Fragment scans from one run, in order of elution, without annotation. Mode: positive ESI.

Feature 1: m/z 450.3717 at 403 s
(69.076 42.3%)
(81.075 58.2%)
(85.034 100.0%)
(95.090 35.2%)
(109.106 66.3%)
(123.121 38.5%)
(144.107 39.0%)
(149.100 92.1%)
(189.130 58.3%)
(448.343 38.1%)

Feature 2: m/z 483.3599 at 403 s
(149.096 7.5%)
(189.169 7.6%)
(308.299 29.1%)
(309.299 9.5%)
(313.275 14.1%)
(397.283 7.1%)
(463.284 7.4%)
(464.282 5.8%)
(481.238 6.0%)
(481.332 100.0%)

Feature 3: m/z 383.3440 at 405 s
(81.075 41.1%)
(95.090 39.1%)
(107.089 38.4%)
(131.089 44.2%)
(133.105 61.7%)
(145.106 73.5%)
(147.121 67.7%)
(157.106 86.2%)
(159.121 100.0%)
(365.324 50.9%)

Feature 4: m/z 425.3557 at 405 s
(85.033 7.4%)
(135.122 8.6%)
(149.100 100.0%)
(150.103 10.0%)
(151.080 8.6%)
(175.115 10.7%)
(189.131 36.7%)
(190.135 9.1%)
(201.131 8.8%)
(203.146 9.5%)

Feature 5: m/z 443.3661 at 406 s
(149.100 100.0%)
(150.106 14.8%)
(151.079 21.4%)
(165.096 25.3%)
(175.116 17.7%)
(189.131 64.5%)
(190.135 9.6%)
(191.110 9.7%)
(203.147 17.3%)
(425.344 11.2%)

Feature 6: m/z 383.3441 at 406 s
(81.076 41.8%)
(95.090 40.3%)
(107.090 39.6%)
(133.105 63.2%)
(145.105 90.8%)
(147.121 72.9%)
(157.106 94.8%)
(159.121 100.0%)
(161.136 55.0%)
(365.324 57.3%)

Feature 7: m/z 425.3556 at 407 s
(121.104 7.5%)
(149.100 100.0%)
(149.137 6.4%)
(150.104 10.0%)
(161.137 5.9%)
(175.115 11.7%)
(189.131 36.7%)
(203.147 11.6%)
(309.257 6.7%)
(355.265 5.9%)

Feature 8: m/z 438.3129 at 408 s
(84.087 4.3%)
(133.105 4.5%)
(149.100 5.8%)
(155.015 7.0%)
(191.110 4.7%)
(266.288 100.0%)
(267.293 22.5%)
(284.299 24.7%)
(364.267 6.1%)
(420.285 4.7%)

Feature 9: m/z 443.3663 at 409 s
(135.121 14.0%)
(147.122 32.1%)
(149.100 100.0%)
(151.078 18.6%)
(165.094 14.2%)
(189.130 51.0%)
(191.110 23.8%)
(203.146 15.9%)
(425.344 25.7%)
(441.295 20.8%)

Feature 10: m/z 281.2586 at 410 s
(81.075 75.4%)
(83.091 43.6%)
(93.075 45.8%)
(95.090 100.0%)
(107.090 41.7%)
(109.106 64.8%)
(121.105 55.6%)
(133.105 62.1%)
(135.121 45.0%)
(147.121 51.6%)

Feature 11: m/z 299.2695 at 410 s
(81.075 68.6%)
(83.091 50.8%)
(95.090 100.0%)
(107.090 39.2%)
(109.106 70.3%)
(119.089 37.4%)
(121.106 60.1%)
(133.105 50.9%)
(135.121 45.7%)
(147.121 39.3%)

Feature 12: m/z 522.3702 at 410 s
(86.101 4.9%)
(104.111 25.4%)
(125.004 7.3%)
(184.077 100.0%)
(185.080 5.9%)
(504.346 4.4%)

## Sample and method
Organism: Mus musculus
Mass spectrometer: impact
Sample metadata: extract: 50% methanol; material: feces; treatment: uninfected control; health: healthy; latitude and longitude as deposited: 32.84 N, 117.26 W; time: day 24 post-infection; method: LC-MS C18 positive ESI, maXis Impact; infection phase: post
